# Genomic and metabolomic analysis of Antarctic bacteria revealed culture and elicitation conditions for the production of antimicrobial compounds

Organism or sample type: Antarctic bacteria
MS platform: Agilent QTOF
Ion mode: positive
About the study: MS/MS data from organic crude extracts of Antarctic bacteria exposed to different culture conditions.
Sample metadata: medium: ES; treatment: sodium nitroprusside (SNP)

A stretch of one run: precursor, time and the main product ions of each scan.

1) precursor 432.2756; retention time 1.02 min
Product m/z & Height \\
72.935 & 15 \\
81.067 & 16 \\
89.058 & 100 \\
119.085 & 20 \\
129.045 & 13 \\
136.061 & 14 \\
151.108 & 10 \\
216.136 & 25 \\
256.924 & 16 \\
286.978 & 18 \\

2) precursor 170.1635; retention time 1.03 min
Product m/z & Height \\
50.008 & 35 \\
51.014 & 33 \\
55.046 & 78 \\
56.029 & 100 \\
62.008 & 48 \\
63.015 & 57 \\
99.000 & 32 \\
115.037 & 60 \\
141.035 & 40 \\
142.039 & 50 \\

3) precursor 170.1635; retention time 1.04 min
Product m/z & Height \\
56.029 & 30 \\
57.036 & 75 \\
65.028 & 52 \\
71.051 & 60 \\
72.046 & 25 \\
77.031 & 47 \\
89.026 & 100 \\
91.045 & 40 \\
115.039 & 22 \\
116.046 & 79 \\

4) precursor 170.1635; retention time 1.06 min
Product m/z & Height \\
50.006 & 29 \\
51.016 & 75 \\
55.022 & 40 \\
55.048 & 100 \\
63.015 & 37 \\
65.031 & 44 \\
71.054 & 77 \\
78.035 & 47 \\
128.033 & 34 \\
145.067 & 26 \\

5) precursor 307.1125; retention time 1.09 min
Product m/z & Height \\
55.046 & 41 \\
73.018 & 38 \\
97.009 & 4 \\
117.044 & 24 \\
128.049 & 20 \\
133.042 & 17 \\
219.069 & 100 \\

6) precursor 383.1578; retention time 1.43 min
Product m/z & Height \\
55.047 & 100 \\
57.025 & 52 \\
81.061 & 58 \\
91.043 & 80 \\
100.062 & 70 \\
101.011 & 53 \\
102.077 & 93 \\
105.060 & 45 \\
130.057 & 68 \\
161.061 & 49 \\

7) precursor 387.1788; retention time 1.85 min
Product m/z & Height \\
51.018 & 4 \\
65.032 & 3 \\
69.025 & 3 \\
77.030 & 58 \\
79.046 & 63 \\
80.047 & 3 \\
91.044 & 9 \\
103.042 & 21 \\
105.058 & 100 \\
106.062 & 11 \\

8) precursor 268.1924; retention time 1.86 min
Product m/z & Height \\
65.032 & 21 \\
66.040 & 23 \\
77.029 & 67 \\
80.040 & 21 \\
91.044 & 60 \\
117.043 & 22 \\
118.052 & 61 \\
167.055 & 100 \\
168.061 & 64 \\
169.066 & 19 \\

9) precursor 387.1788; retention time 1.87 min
Product m/z & Height \\
51.017 & 5 \\
65.030 & 2 \\
77.030 & 34 \\
78.032 & 3 \\
79.045 & 34 \\
80.049 & 4 \\
91.043 & 8 \\
103.042 & 23 \\
105.059 & 100 \\
106.061 & 11 \\

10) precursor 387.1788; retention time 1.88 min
Product m/z & Height \\
51.017 & 4 \\
65.031 & 4 \\
77.030 & 69 \\
79.046 & 43 \\
80.048 & 2 \\
91.044 & 8 \\
103.043 & 19 \\
105.059 & 100 \\
106.061 & 8 \\
119.029 & 3 \\

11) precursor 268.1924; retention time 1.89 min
Product m/z & Height \\
66.038 & 31 \\
77.028 & 47 \\
80.041 & 28 \\
91.044 & 26 \\
92.039 & 27 \\
117.047 & 32 \\
118.051 & 58 \\
140.031 & 25 \\
167.053 & 100 \\
168.064 & 40 \\

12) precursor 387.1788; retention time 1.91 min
Product m/z & Height \\
51.018 & 2 \\
77.030 & 46 \\
78.035 & 2 \\
79.046 & 40 \\
80.049 & 4 \\
91.044 & 6 \\
103.042 & 26 \\
104.048 & 3 \\
105.058 & 100 \\
106.061 & 12 \\

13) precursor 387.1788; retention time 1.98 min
Product m/z & Height \\
53.036 & 2 \\
65.030 & 7 \\
77.030 & 49 \\
79.045 & 46 \\
80.049 & 3 \\
91.045 & 8 \\
103.042 & 24 \\
104.044 & 3 \\
105.058 & 100 \\
106.063 & 8 \\

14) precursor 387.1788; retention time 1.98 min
Product m/z & Height \\
51.019 & 4 \\
77.030 & 42 \\
79.045 & 38 \\
80.049 & 5 \\
88.011 & 3 \\
91.045 & 6 \\
103.044 & 17 \\
104.049 & 2 \\
105.058 & 100 \\
106.061 & 9 \\

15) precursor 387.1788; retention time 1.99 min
Product m/z & Height \\
77.030 & 47 \\
78.033 & 4 \\
79.045 & 52 \\
80.045 & 3 \\
88.011 & 2 \\
91.044 & 4 \\
103.043 & 18 \\
105.058 & 100 \\
106.060 & 9 \\
119.033 & 2 \\

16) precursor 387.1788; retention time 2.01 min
Product m/z & Height \\
51.016 & 6 \\
65.031 & 3 \\
66.038 & 2 \\
77.030 & 40 \\
79.045 & 29 \\
80.049 & 2 \\
91.044 & 5 \\
103.042 & 18 \\
105.058 & 100 \\
106.061 & 12 \\

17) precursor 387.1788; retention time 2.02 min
Product m/z & Height \\
77.031 & 38 \\
78.032 & 2 \\
79.046 & 40 \\
80.047 & 7 \\
91.044 & 6 \\
93.060 & 2 \\
103.043 & 21 \\
104.045 & 3 \\
105.059 & 100 \\
106.063 & 6 \\

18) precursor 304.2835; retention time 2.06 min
Product m/z & Height \\
55.046 & 15 \\
56.043 & 100 \\
57.050 & 21 \\
57.063 & 90 \\
58.057 & 20 \\
58.063 & 20 \\
59.028 & 6 \\
74.056 & 14 \\
88.064 & 50 \\
289.077 & 13 \\

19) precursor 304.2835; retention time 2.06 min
Product m/z & Height \\
56.042 & 100 \\
56.955 & 14 \\
57.064 & 22 \\
58.057 & 38 \\
60.035 & 7 \\
68.041 & 22 \\
71.064 & 5 \\
74.052 & 22 \\
88.066 & 82 \\
118.075 & 5 \\

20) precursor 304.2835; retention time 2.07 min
Product m/z & Height \\
55.050 & 17 \\
56.043 & 100 \\
57.063 & 32 \\
58.058 & 46 \\
60.036 & 11 \\
71.058 & 7 \\
71.082 & 10 \\
74.053 & 18 \\
88.066 & 68 \\
277.750 & 16 \\

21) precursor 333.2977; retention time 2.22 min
Product m/z & Height \\
57.069 & 100 \\
70.026 & 14 \\
91.049 & 30 \\
92.046 & 18 \\
97.951 & 14 \\
120.044 & 13 \\
180.078 & 14 \\
206.083 & 12 \\
248.138 & 25 \\
288.145 & 15 \\

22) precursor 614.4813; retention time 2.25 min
Product m/z & Height \\
55.073 & 11 \\
57.088 & 100 \\
69.092 & 7 \\
73.053 & 4 \\
83.111 & 6 \\
87.075 & 5 \\
89.091 & 42 \\
147.103 & 6 \\
505.276 & 5 \\
542.975 & 4 \\

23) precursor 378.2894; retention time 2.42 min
Product m/z & Height \\
55.054 & 45 \\
93.056 & 23 \\
107.059 & 23 \\
119.059 & 17 \\
167.072 & 100 \\
168.079 & 46 \\
183.089 & 15 \\
184.100 & 50 \\
185.100 & 12 \\
195.087 & 14 \\

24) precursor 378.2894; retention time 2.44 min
Product m/z & Height \\
55.053 & 30 \\
93.057 & 32 \\
107.060 & 32 \\
119.060 & 12 \\
166.062 & 9 \\
167.073 & 100 \\
168.080 & 35 \\
183.088 & 10 \\
184.099 & 65 \\
195.089 & 20 \\

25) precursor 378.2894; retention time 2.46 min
Product m/z & Height \\
55.054 & 26 \\
92.048 & 11 \\
93.057 & 25 \\
107.058 & 31 \\
119.061 & 13 \\
167.073 & 100 \\
168.078 & 69 \\
183.090 & 14 \\
184.098 & 73 \\
195.088 & 14 \\

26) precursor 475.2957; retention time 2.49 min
Product m/z & Height \\
57.080 & 100 \\
58.082 & 6 \\
77.051 & 40 \\
91.069 & 13 \\
105.088 & 5 \\
152.087 & 5 \\
153.094 & 9 \\
175.045 & 5 \\
215.062 & 9 \\
251.092 & 13 \\

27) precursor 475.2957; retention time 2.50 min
Product m/z & Height \\
57.080 & 100 \\
77.052 & 36 \\
91.070 & 15 \\
95.066 & 7 \\
117.090 & 7 \\
147.142 & 9 \\
153.096 & 14 \\
157.031 & 8 \\
175.045 & 8 \\
251.086 & 12 \\

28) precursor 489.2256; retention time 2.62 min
Product m/z & Height \\
55.054 & 2 \\
65.037 & 2 \\
77.038 & 12 \\
79.054 & 12 \\
91.054 & 7 \\
93.067 & 2 \\
103.052 & 7 \\
105.069 & 100 \\
106.072 & 9 \\
119.048 & 4 \\

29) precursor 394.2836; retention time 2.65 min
Product m/z & Height \\
55.048 & 54 \\
57.062 & 22 \\
92.040 & 22 \\
93.046 & 100 \\
107.048 & 93 \\
120.067 & 24 \\
134.032 & 31 \\
167.051 & 29 \\
183.070 & 92 \\
184.077 & 84 \\

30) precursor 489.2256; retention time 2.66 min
Product m/z & Height \\
77.039 & 13 \\
79.054 & 14 \\
80.057 & 2 \\
91.053 & 7 \\
93.067 & 3 \\
103.052 & 9 \\
104.056 & 2 \\
105.069 & 100 \\
106.073 & 7 \\
119.048 & 6 \\

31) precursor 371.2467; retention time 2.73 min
Product m/z & Height \\
157.087 & 10 \\
158.093 & 8 \\
181.084 & 2 \\
182.097 & 9 \\
184.112 & 13 \\
323.154 & 2 \\
325.167 & 8 \\
339.183 & 100 \\
340.186 & 36 \\
341.190 & 5 \\

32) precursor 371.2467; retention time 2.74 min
Product m/z & Height \\
157.087 & 14 \\
158.093 & 4 \\
182.093 & 9 \\
184.109 & 14 \\
185.117 & 4 \\
325.170 & 7 \\
326.176 & 4 \\
339.185 & 100 \\
340.186 & 33 \\
341.190 & 6 \\

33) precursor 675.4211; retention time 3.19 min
Product m/z & Height \\
83.048 & 34 \\
93.073 & 21 \\
105.073 & 41 \\
106.064 & 28 \\
134.096 & 28 \\
135.098 & 22 \\
174.127 & 100 \\
175.133 & 19 \\
370.191 & 20 \\
640.535 & 28 \\
